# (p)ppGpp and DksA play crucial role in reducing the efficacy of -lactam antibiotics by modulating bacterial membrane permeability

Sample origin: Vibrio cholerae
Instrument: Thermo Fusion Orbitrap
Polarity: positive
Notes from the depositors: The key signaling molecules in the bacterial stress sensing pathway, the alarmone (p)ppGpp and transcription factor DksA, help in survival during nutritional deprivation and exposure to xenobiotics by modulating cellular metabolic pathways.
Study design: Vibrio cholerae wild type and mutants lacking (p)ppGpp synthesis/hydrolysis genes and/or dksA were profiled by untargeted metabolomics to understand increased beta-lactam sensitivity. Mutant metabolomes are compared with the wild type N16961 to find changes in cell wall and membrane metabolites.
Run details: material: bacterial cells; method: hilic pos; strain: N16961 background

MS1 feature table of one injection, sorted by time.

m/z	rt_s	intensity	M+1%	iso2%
473.2646	804	5.2e3	-	-
199.1917	806	7.1e3	-	-
248.1856	806	5.3e3	-	-
268.8314	807	1.1e4	-	-
334.3034	807	7.2e3	-	-
315.2121	807	6.4e3	-	-
488.5506	807	6.0e3	-	-
536.6033	807	5.5e3	-	-
191.1278	807	5.4e3	-	-
128.1071	809	5.7e3	-	-
390.6599	809	5.6e3	-	-
274.2458	809	5.5e3	-	-
294.2913	813	5.8e3	-	-
195.1229	816	1.2e4	-	-
145.0972	816	5.5e3	-	-
570.6796	818	5.5e3	-	-
324.7115	820	6.3e3	-	-
262.9779	820	5.7e3	-	-
332.1623	820	5.4e3	-	-
170.1288	822	5.7e3	-	-
71.0857	823	1.5e4	-	-
170.1176	823	6.1e3	-	-
416.2147	825	5.7e3	-	-
202.0561	825	5.7e3	-	-
196.9524	827	1.7e4	-	-
86.0966	827	6.2e3	-	-
167.0485	827	5.9e3	-	-
70.0653	827	5.3e3	-	-
209.1536	829	5.8e3	-	-
356.7722	832	6.0e3	-	-
99.1170	834	1.1e4	-	-
141.0053	834	6.6e3	-	-
374.7438	834	5.4e3	-	-
484.0757	836	6.0e3	-	-
115.0503	836	5.5e3	-	-
429.0890	836	5.4e3	-	-
544.6559	836	5.3e3	-	-
345.0870	838	6.5e3	-	-
211.1692	838	5.4e3	-	-
276.2534	839	7.9e3	-	-
212.8423	839	7.3e3	-	-
488.5506	839	5.7e3	-	-
452.3219	843	6.3e3	-	-
141.0911	843	6.2e3	-	-
374.6861	845	7.0e3	-	-
174.1125	845	6.9e3	-	-
312.7615	845	6.0e3	-	-
207.1591	846	5.5e3	-	-
392.2878	846	5.3e3	-	-
326.8515	850	6.8e3	-	-
392.6518	850	6.0e3	-	-
378.6751	852	5.4e3	-	-
282.2793	854	6.8e3	-	-
434.7467	854	6.0e3	-	-
144.0656	854	5.4e3	-	-
684.2030	855	6.3e3	-	-
195.1228	859	1.1e4	-	-
229.1434	859	6.0e3	-	-
472.5765	859	5.5e3	-	-
199.0390	861	1.6e4	-	-
297.2400	862	7.2e3	-	-
382.7050	862	6.0e3	-	-
181.1223	862	6.0e3	-	-
84.0809	862	5.8e3	-	-
460.6263	864	6.1e3	-	-
127.0754	866	5.8e3	-	-
236.1129	866	5.8e3	-	-
145.1336	868	5.4e3	-	-
255.2431	869	9.6e3	-	-
414.6181	869	5.5e3	-	-
264.2534	871	1.7e4	-	-
444.4050	871	7.7e3	-	-
188.1281	871	6.1e3	-	-
266.8392	873	6.8e3	-	-
388.7202	873	6.2e3	-	-
111.0918	873	5.6e3	-	-
137.1074	875	6.3e3	-	-
368.8621	875	5.9e3	-	-
195.1228	877	1.1e4	-	-
294.7899	877	5.7e3	-	-
120.9663	877	5.5e3	-	-
263.2494	878	1.1e4	-	-
200.1839	878	5.6e3	-	-
190.1074	880	6.3e3	-	-
310.8203	882	5.7e3	-	-
360.7092	885	6.0e3	-	-
107.0856	885	5.7e3	-	-
238.1802	885	5.5e3	-	-
195.1228	887	1.3e4	-	-
282.8397	887	5.9e3	-	-
536.6034	887	5.8e3	-	-
253.2163	887	5.6e3	-	-
252.9188	891	6.9e3	-	-
429.0889	891	5.7e3	-	-
262.9780	893	6.5e3	-	-
372.3191	893	6.5e3	-	-
191.1278	893	5.4e3	-	-
165.0509	894	3.2e4	-	-
118.0945	894	7.5e3	-	-
452.3220	894	6.5e3	-	-
572.6772	894	5.9e3	-	-
294.9294	896	2.6e4	-	-
289.1412	896	6.1e3	-	-
123.0846	898	6.8e3	-	-
276.2533	900	6.5e3	-	-
484.0760	903	5.2e3	-	-
174.1125	905	6.7e3	-	-
179.1278	905	6.4e3	-	-
344.7432	912	5.5e3	-	-
380.7070	914	6.4e3	-	-
508.6792	914	5.3e3	-	-
195.1229	916	1.1e4	-	-
410.7204	916	6.0e3	-	-
116.0166	919	1.7e4	-	-
142.0863	919	5.9e3	-	-
558.5852	923	5.5e3	-	-
355.0116	923	5.5e3	-	-
243.2319	923	5.3e3	-	-
366.7251	923	5.2e3	-	-
188.1281	924	5.5e3	-	-
145.1336	924	5.4e3	-	-
290.2771	926	8.3e3	-	-
268.1041	926	6.2e3	-	-
127.1118	926	5.5e3	-	-
253.1799	926	5.4e3	-	-
102.0551	928	8.4e3	-	-
127.0867	930	5.3e3	-	-
284.8054	932	6.7e3	-	-
276.2533	932	6.4e3	-	-
584.6092	932	6.1e3	-	-
123.0554	933	4.0e4	-	-
98.0602	933	5.6e3	-	-
434.7465	933	5.4e3	-	-
201.1485	933	5.4e3	-	-
195.1228	937	1.1e4	-	-
257.2476	937	8.6e3	-	-
274.2741	939	6.6e3	-	-
144.1020	939	5.3e3	-	-
263.2493	940	9.0e3	-	-
278.9518	942	1.7e4	-	-
104.0788	944	6.8e3	-	-
167.0485	944	5.6e3	-	-
331.2844	944	5.4e3	-	-
201.0264	946	8.5e3	-	-
108.0809	946	5.4e3	-	-
95.0605	947	6.2e3	-	-
450.7207	947	5.4e3	-	-
394.3470	949	5.9e3	-	-
448.1166	949	5.8e3	-	-
175.1329	951	1.4e4	-	-
110.0714	953	5.5e3	-	-
247.2268	955	2.4e4	-	-
111.0666	955	5.3e3	-	-
570.6796	956	5.3e3	-	-
204.1231	956	5.3e3	-	-
294.1782	956	5.3e3	-	-
96.0445	958	5.8e3	-	-
392.6518	958	5.3e3	-	-
270.8849	960	7.7e3	-	-
176.0930	960	6.6e3	-	-
388.7202	960	6.5e3	-	-
200.1839	960	5.9e3	-	-
406.7436	960	5.4e3	-	-
270.8105	962	5.3e3	-	-
214.8499	963	6.1e3	-	-
98.0602	963	6.1e3	-	-
195.1228	965	1.4e4	-	-
421.3222	965	5.9e3	-	-
310.2013	969	5.5e3	-	-
162.0761	971	6.0e3	-	-
269.2112	972	9.0e3	-	-
212.8422	974	5.6e3	-	-
128.1071	974	5.4e3	-	-
414.6181	976	5.8e3	-	-
332.8110	978	6.6e3	-	-
408.7229	978	5.3e3	-	-
120.9663	979	5.4e3	-	-
166.0518	979	5.3e3	-	-
262.9780	981	6.3e3	-	-
372.8299	981	5.2e3	-	-
289.1412	983	5.4e3	-	-
98.9755	985	1.8e4	-	-
142.0350	985	1.5e4	-	-
183.0615	987	1.3e4	-	-
235.1904	987	7.0e3	-	-
176.0930	987	6.5e3	-	-
684.2030	987	5.8e3	-	-
145.0972	987	5.5e3	-	-
195.1229	988	1.3e4	-	-
181.1223	988	6.1e3	-	-
348.3109	990	5.3e3	-	-
484.6528	992	5.4e3	-	-
288.7819	994	5.9e3	-	-
252.8626	994	5.5e3	-	-
158.0125	995	5.9e4	-	-
263.2494	999	1.1e4	-	-
99.0554	1002	5.3e3	-	-
345.0870	1004	7.4e3	-	-
122.0894	1004	6.7e3	-	-
297.2402	1006	6.0e3	-	-
188.1281	1008	5.4e3	-	-
108.0809	1008	5.3e3	-	-
448.1167	1010	5.9e3	-	-
137.0249	1010	5.5e3	-	-
310.8203	1010	5.3e3	-	-
195.1228	1013	1.2e4	-	-
114.0663	1013	9.1e3	-	-
174.1125	1013	6.9e3	-	-
408.7411	1013	5.3e3	-	-
163.0390	1018	6.7e3	-	-
190.1074	1018	6.1e3	-	-
394.3470	1020	6.8e3	-	-
392.2877	1020	5.6e3	-	-
234.1336	1024	9.7e3	-	-
211.1693	1024	6.5e3	-	-
467.1404	1024	5.5e3	-	-
139.0754	1026	1.9e4	-	-
123.1169	1026	5.6e3	-	-
202.0560	1027	7.7e3	-	-
253.2163	1027	6.4e3	-	-
274.2459	1027	5.5e3	-	-
177.1122	1027	5.3e3	-	-
176.0231	1029	1.3e4	-	-
252.9189	1029	6.3e3	-	-
86.0966	1029	5.6e3	-	-
112.0506	1031	9.4e3	-	-
113.0710	1034	8.1e3	-	-
128.1071	1034	5.9e3	-	-
268.1041	1034	5.8e3	-	-
181.0285	1036	3.6e4	-	-
298.2207	1036	5.3e3	-	-
274.2741	1038	6.0e3	-	-
218.9433	1041	5.5e3	-	-
239.2007	1041	5.4e3	-	-
113.0598	1045	6.3e3	-	-
256.1908	1045	5.9e3	-	-
176.0928	1045	5.5e3	-	-
171.1016	1049	7.5e3	-	-
181.1223	1049	5.9e3	-	-
388.3423	1050	6.5e3	-	-
180.8716	1050	5.3e3	-	-
108.0809	1052	6.2e3	-	-
420.3191	1054	3.4e4	-	-
217.1071	1054	2.2e4	-	-
305.2516	1054	2.2e4	-	-
133.0860	1054	1.4e4	-	-
466.1489	1054	5.8e3	-	-
143.1067	1056	1.5e4	-	-
124.0244	1056	9.7e3	-	-
138.9195	1056	8.2e3	-	-
348.3110	1056	7.0e3	-	-
263.2487	1056	6.4e3	-	-
374.6860	1056	5.6e3	-	-
288.2250	1057	1.5e4	-	-
207.1744	1057	9.9e3	-	-
223.1693	1057	6.0e3	-	-
298.2207	1057	5.4e3	-	-
137.1326	1059	3.9e4	14	-
140.1152	1059	1.5e4	-	-
183.1016	1059	8.1e3	-	-
160.0455	1059	7.7e3	-	-
116.0957	1059	5.5e3	-	-
116.9860	1061	7.1e3	-	-
122.0601	1063	6.4e3	-	-
466.1397	1065	2.3e4	-	-
141.1638	1065	2.0e4	-	-
448.1171	1065	6.0e3	-	-
155.1431	1066	9.9e3	-	-
376.7880	1066	5.3e3	-	-
124.0870	1068	6.2e3	-	-
195.1228	1070	1.2e4	-	-
136.0758	1070	1.1e4	-	-
185.1536	1070	1.1e4	-	-
125.0598	1070	5.4e3	-	-
118.0686	1072	1.0e4	-	-
227.2006	1072	9.7e3	-	-
200.1281	1072	7.8e3	-	-
195.9771	1072	7.2e3	-	-
127.1118	1074	7.4e3	-	-
611.1849	1077	6.7e3	-	-
263.2495	1079	9.7e3	-	-
392.6518	1079	5.3e3	-	-
446.1194	1081	3.1e4	-	-
371.1013	1081	1.5e4	-	-
153.0911	1081	8.3e3	-	-
268.1041	1081	6.1e3	-	-
457.2717	1082	8.5e3	-	-
157.0860	1082	7.6e3	-	-
368.7224	1082	5.8e3	-	-
328.7356	1082	5.3e3	-	-
125.0962	1084	1.0e4	-	-
87.0442	1084	7.6e3	-	-
201.1485	1084	5.7e3	-	-
184.0455	1086	2.6e4	-	-
241.2162	1086	1.1e4	-	-
176.0930	1086	6.5e3	-	-
408.7229	1086	6.5e3	-	-
229.1435	1086	5.8e3	-	-
145.0972	1086	5.7e3	-	-
297.2400	1086	5.3e3	-	-
483.0760	1088	1.7e4	-	-
81.0700	1088	1.4e4	-	-
109.1013	1088	8.2e3	-	-
226.1591	1088	8.1e3	-	-
225.1849	1088	5.7e3	-	-
392.6577	1088	5.4e3	-	-
219.0176	1090	1.3e4	-	-
127.0754	1090	8.4e3	-	-
276.2533	1090	7.7e3	-	-
183.1380	1090	7.0e3	-	-
144.1020	1090	6.7e3	-	-
111.1169	1091	2.4e4	-	-
153.1274	1091	2.3e4	-	-
195.1228	1091	1.3e4	-	-
141.0053	1091	5.4e3	-	-
485.0735	1091	5.3e3	-	-
221.1536	1093	8.9e3	-	-
162.0761	1095	6.6e3	-	-
79.0214	1097	5.2e4	-	-
167.1431	1097	6.0e3	-	-
114.0551	1097	5.6e3	-	-
355.0115	1097	5.3e3	-	-
310.8203	1098	5.8e3	-	-
429.0890	1100	9.7e3	-	-
195.0877	1100	9.2e3	-	-
283.2632	1100	6.6e3	-	-
331.2844	1100	6.3e3	-	-
187.1329	1100	5.6e3	-	-
79.0544	1100	5.3e3	-	-
392.6521	1100	5.3e3	-	-
158.9965	1102	1.3e4	-	-
213.1849	1102	9.6e3	-	-
217.2162	1102	9.6e3	-	-
163.0390	1102	6.8e3	-	-
320.3160	1102	5.4e3	-	-
237.1849	1102	5.2e3	-	-
465.1425	1104	6.5e4	-	-
132.0656	1104	1.2e4	-	-
219.1744	1104	8.6e3	-	-
447.1166	1105	2.3e4	-	-
158.0812	1107	6.9e3	-	-
142.0863	1107	5.9e3	-	-
288.7819	1107	5.6e3	-	-
328.7356	1107	5.4e3	-	-
255.2319	1109	1.4e4	-	-
129.0911	1109	6.8e3	-	-
141.0659	1109	5.9e3	-	-
234.2428	1111	1.6e4	-	-
197.1536	1111	9.3e3	-	-
141.0911	1111	8.2e3	-	-
170.1540	1111	5.4e3	-	-
107.0704	1113	2.3e4	-	-
276.2534	1113	8.4e3	-	-
466.1486	1113	6.8e3	-	-
398.6440	1113	5.4e3	-	-
297.2400	1114	6.5e3	-	-
125.1074	1114	5.9e3	-	-
185.0921	1114	5.5e3	-	-
171.1380	1116	1.9e4	-	-
176.0930	1116	7.1e3	-	-
138.0550	1116	6.5e3	-	-
368.8621	1116	6.1e3	-	-
469.2772	1118	8.8e3	-	-
151.1118	1118	8.3e3	-	-
116.0707	1120	1.8e4	-	-
195.1228	1120	1.3e4	-	-
484.0762	1120	6.3e3	-	-
143.0816	1120	6.1e3	-	-
366.7307	1120	5.9e3	-	-
83.0857	1121	7.8e3	-	-
173.1173	1121	6.6e3	-	-
203.2230	1123	7.1e4	-	-
485.0736	1123	6.2e3	-	-
410.7203	1123	6.1e3	-	-
96.0445	1123	5.8e3	-	-
141.0053	1123	5.5e3	-	-
70.0653	1125	5.3e3	-	-
177.0071	1127	2.0e4	-	-
218.0336	1129	1.6e4	-	-
73.0649	1129	1.3e4	-	-
289.1412	1129	5.8e3	-	-
134.0812	1130	8.4e3	-	-
185.1172	1130	7.1e3	-	-
139.0503	1132	1.3e4	-	-
144.0656	1132	7.8e3	-	-
170.1176	1132	6.8e3	-	-
174.1125	1132	6.6e3	-	-
394.3470	1132	6.0e3	-	-
152.1282	1134	1.5e4	-	-
180.1594	1134	1.5e4	-	-
124.0394	1136	5.2e4	-	-
195.1228	1136	1.3e4	-	-
320.8401	1136	6.7e3	-	-
116.1071	1136	6.3e3	-	-
127.0867	1136	6.0e3	-	-
204.1231	1136	5.2e3	-	-
215.1642	1137	1.0e4	-	-
111.0805	1137	9.8e3	-	-
155.1067	1137	9.8e3	-	-
110.0601	1137	6.7e3	-	-
